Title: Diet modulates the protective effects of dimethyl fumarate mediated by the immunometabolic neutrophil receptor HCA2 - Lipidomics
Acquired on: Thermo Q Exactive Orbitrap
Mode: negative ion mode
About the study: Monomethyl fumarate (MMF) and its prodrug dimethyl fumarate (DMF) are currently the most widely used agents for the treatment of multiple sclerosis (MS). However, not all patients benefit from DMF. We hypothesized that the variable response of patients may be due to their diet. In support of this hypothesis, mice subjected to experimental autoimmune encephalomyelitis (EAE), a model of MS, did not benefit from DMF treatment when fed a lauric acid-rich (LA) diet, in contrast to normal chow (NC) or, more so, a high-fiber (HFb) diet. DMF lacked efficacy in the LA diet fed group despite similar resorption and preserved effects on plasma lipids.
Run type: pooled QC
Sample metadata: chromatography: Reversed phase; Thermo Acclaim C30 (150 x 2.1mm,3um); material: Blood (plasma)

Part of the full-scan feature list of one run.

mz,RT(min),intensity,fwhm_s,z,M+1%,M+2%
578.870,20.60,1.8e5,14,-,-,-
510.882,20.60,1.6e5,14,-,-,-
738.889,20.60,1.6e5,14,-,-,-
378.154,20.60,1.3e5,81,1,33,-
466.939,20.60,1.3e5,81,-,-,-
646.857,20.60,1.3e5,14,-,-,-
565.127,20.60,9.9e4,81,1,25,-
714.845,20.60,9.8e4,14,-,-,-
605.889,20.60,8.1e4,14,-,-,-
874.865,20.60,7.9e4,14,-,-,-
633.114,20.60,7.7e4,19,-,-,-
1257.896,20.60,7.6e4,17,1,84,-
616.930,20.60,7.2e4,14,-,-,-
782.832,20.60,6.6e4,14,-,-,-
580.867,20.60,6.1e4,14,-,-,-
1325.883,20.60,5.8e4,17,1,94,31
666.842,20.60,5.5e4,14,-,-,-
548.942,20.60,5.5e4,19,-,-,-
524.897,20.60,5.4e4,16,-,-,-
660.873,20.60,5.2e4,14,-,-,-
1393.870,20.60,5.1e4,17,1,73,40
630.887,20.60,5.0e4,14,-,-,-
684.917,20.60,4.8e4,14,-,-,-
632.925,20.60,4.8e4,14,-,-,-
496.950,20.60,4.8e4,16,-,-,-
512.879,20.60,4.7e4,14,-,-,-
850.821,20.60,4.6e4,14,-,-,-
648.855,20.60,4.6e4,14,-,-,-
698.874,20.60,4.6e4,14,-,-,-
752.905,20.60,4.6e4,14,-,-,-
442.894,20.60,4.2e4,14,-,-,-
796.847,20.60,4.0e4,14,-,-,-
922.847,20.60,3.9e4,14,1,58,-
741.864,20.60,3.5e4,14,-,-,-
1367.854,20.60,3.5e4,14,1,70,-
398.951,20.60,3.5e4,19,-,-,-
766.862,20.60,3.5e4,14,-,-,-
1121.922,20.64,4.5e5,25,1,73,-
1189.909,20.64,1.4e5,27,1,72,-
1163.894,20.64,9.1e4,27,1,78,26
1231.880,20.64,4.8e4,22,1,80,23
878.816,20.64,4.7e4,17,1,63,-
948.862,20.64,4.6e4,14,1,78,-
1095.907,20.69,3.6e5,27,1,70,28
966.851,20.69,2.0e5,14,1,69,27
1108.937,20.69,4.6e4,8,-,-,-
974.877,20.69,3.4e4,17,1,71,-
1069.890,20.74,6.2e4,17,1,66,19
361.163,20.79,7.5e5,68,-,-,-
293.176,20.79,2.1e5,82,1,21,-
901.751,20.79,1.1e5,11,1,70,-
1004.866,20.79,9.6e4,11,1,73,-
943.854,20.79,5.7e4,16,-,-,-
930.851,20.83,2.7e5,19,1,70,-
1430.010,20.83,5.1e4,16,1,65,35
621.620,20.83,4.4e4,66,1,52,-
980.867,20.87,6.4e5,11,1,69,26
904.835,20.87,1.4e5,13,1,63,-
393.172,20.87,3.6e4,103,-,-,-
942.851,20.92,1.1e5,36,-,-,-
497.139,20.92,1.0e5,95,-,-,-
633.114,20.92,8.2e4,14,1,27,-
429.151,20.92,8.2e4,103,-,-,-
970.836,20.92,5.6e4,14,-,-,-
1456.025,20.92,5.0e4,22,1,75,-
519.150,20.92,3.9e4,111,-,-,-
656.886,20.96,6.0e5,11,1,11,4
602.914,20.96,4.3e5,14,1,14,-
724.874,20.96,4.1e5,11,1,11,-
956.866,20.96,3.9e5,22,1,61,-
534.926,20.96,3.6e5,14,1,13,-
452.923,20.96,3.1e5,14,-,-,-
670.902,20.96,2.9e5,11,-,-,-
792.861,20.96,2.4e5,11,1,15,-
578.870,20.96,2.3e5,14,1,9,35
738.889,20.96,2.1e5,11,-,-,-
510.882,20.96,1.8e5,14,-,-,-
646.857,20.96,1.6e5,11,-,-,-
806.877,20.96,1.4e5,11,-,-,-
384.935,20.96,1.4e5,14,-,-,-
860.849,20.96,1.4e5,11,-,-,-
316.948,20.96,1.4e5,14,-,-,-
714.845,20.96,1.2e5,11,-,-,-
874.865,20.96,9.9e4,11,-,-,-
782.832,20.96,9.0e4,11,-,-,-
592.885,20.96,8.8e4,14,-,-,-
616.930,20.96,8.2e4,14,-,-,-
605.889,20.96,8.2e4,16,-,-,-
537.901,20.96,8.1e4,16,-,-,-
630.886,20.96,7.4e4,11,-,-,-
660.873,20.96,7.4e4,11,-,-,-
701.101,20.96,7.3e4,14,-,-,-
673.877,20.96,6.8e4,8,-,-,-
728.861,20.96,6.8e4,11,-,-,-
684.917,20.96,6.2e4,14,-,-,-
996.823,20.96,6.2e4,16,-,-,-
548.942,20.96,6.1e4,14,-,-,-
564.937,20.96,6.1e4,19,-,-,-
512.879,20.96,6.0e4,11,-,-,-
769.089,20.96,5.8e4,8,-,-,-
1010.839,20.96,5.7e4,16,-,-,-
698.874,20.96,5.5e4,11,-,-,-
648.855,20.96,5.4e4,11,-,-,-
632.925,20.96,5.4e4,16,-,-,-
524.897,20.96,5.3e4,14,-,-,-
752.904,20.96,5.2e4,8,-,-,-
947.841,20.96,5.1e4,11,-,-,-
850.820,20.96,5.1e4,16,-,-,-
950.879,20.96,4.8e4,16,1,62,-
837.076,20.96,4.7e4,8,-,-,-
1064.811,20.96,4.4e4,19,-,-,-
946.836,20.96,4.4e4,14,-,-,-
666.841,20.96,4.3e4,8,-,-,-
496.949,20.96,4.3e4,14,-,-,-
796.848,20.96,4.2e4,19,-,-,-
351.135,20.96,4.1e4,82,-,-,-
1083.906,20.96,4.0e4,22,1,68,26
918.808,20.96,3.9e4,14,-,-,-
712.889,20.96,3.9e4,16,-,-,-
700.913,20.96,3.8e4,8,-,-,-
442.894,20.96,3.8e4,14,-,-,-
864.835,20.96,3.8e4,16,-,-,-
820.893,20.96,3.7e4,11,-,-,-
716.843,20.96,3.5e4,19,-,-,-
619.904,20.96,3.5e4,8,-,-,-
766.862,20.96,3.4e4,14,-,-,-
694.863,20.96,3.4e4,11,-,-,-
644.902,20.96,3.4e4,11,-,-,-
1109.922,21.01,9.9e4,24,1,75,-
1006.878,21.01,4.0e4,24,1,80,-
994.881,21.01,3.5e4,19,1,64,26
976.893,21.01,3.5e4,22,1,57,-
918.850,21.05,9.6e4,11,1,67,-
944.866,21.05,7.5e4,17,1,81,-
759.724,21.10,8.0e4,11,-,-,-
929.782,21.10,6.8e4,14,-,-,-
1123.936,21.15,4.4e5,25,1,74,27
1418.101,21.15,9.2e4,14,1,105,61
1191.923,21.15,8.0e4,17,1,77,28
1259.909,21.15,3.6e4,22,1,65,-
932.866,21.19,3.3e5,14,1,64,28
958.881,21.19,2.8e5,16,1,69,-
1097.920,21.19,1.2e5,22,1,69,23
946.881,21.33,7.9e4,14,1,61,-
649.651,21.33,4.9e4,58,1,46,-
787.755,21.38,5.7e4,11,1,54,-
931.798,21.38,3.9e4,11,-,-,-
1111.936,21.38,3.9e4,30,1,65,23
1486.163,21.42,2.1e5,17,1,106,60
656.886,21.42,1.2e5,11,-,-,-
724.874,21.42,8.2e4,11,-,-,-
578.869,21.42,6.8e4,11,-,-,-
378.153,21.42,6.1e4,11,-,-,-
670.902,21.42,6.0e4,11,-,-,-
497.139,21.42,6.0e4,11,-,-,-
429.151,21.42,5.3e4,14,-,-,-
510.882,21.42,5.2e4,11,-,-,-
792.861,21.42,4.9e4,11,-,-,-
565.126,21.42,4.7e4,11,-,-,-
646.857,21.42,4.1e4,11,-,-,-
738.889,21.42,4.1e4,11,-,-,-
860.849,21.42,3.8e4,11,-,-,-
1554.150,21.42,3.5e4,11,-,-,-
633.114,21.42,3.4e4,14,-,-,-
960.894,21.47,1.1e5,31,1,64,29
677.682,21.65,4.6e4,55,1,49,-
325.185,21.70,1.9e5,302,1,18,-
1554.228,21.70,1.6e5,14,1,115,57
311.169,21.70,1.3e5,244,1,18,-
339.200,21.70,1.1e5,349,-,-,-
1126.956,21.70,4.7e4,25,1,33,-
379.157,21.70,4.5e4,14,1,14,-
297.153,21.70,3.7e4,188,1,24,-
353.201,21.70,3.6e4,53,-,-,-
393.172,21.70,3.4e4,20,-,-,-
520.911,21.74,6.9e5,11,1,10,3
656.887,21.74,5.6e5,11,1,13,-
724.875,21.74,3.9e5,11,1,10,-
602.915,21.74,3.8e5,11,1,11,3
534.927,21.74,2.6e5,11,1,10,-
670.903,21.74,2.5e5,11,-,-,-
792.862,21.74,2.5e5,11,1,13,-
578.870,21.74,2.4e5,11,-,-,-
738.890,21.74,1.9e5,11,-,-,-
646.858,21.74,1.8e5,11,-,-,-
510.882,21.74,1.7e5,11,-,-,-
714.846,21.74,1.5e5,11,-,-,-
806.878,21.74,1.4e5,11,-,-,-
860.850,21.74,1.3e5,11,-,-,-
782.833,21.74,1.1e5,11,-,-,-
874.866,21.74,9.6e4,11,-,-,-
378.154,21.74,9.3e4,14,-,-,-
384.936,21.74,9.0e4,11,-,-,-
928.837,21.74,8.9e4,11,-,-,-
592.886,21.74,8.5e4,11,-,-,-
316.948,21.74,8.5e4,11,-,-,-
565.127,21.74,8.1e4,11,-,-,-
497.139,21.74,8.0e4,14,1,27,-
616.930,21.74,7.9e4,11,-,-,-
633.115,21.74,7.3e4,11,-,-,-
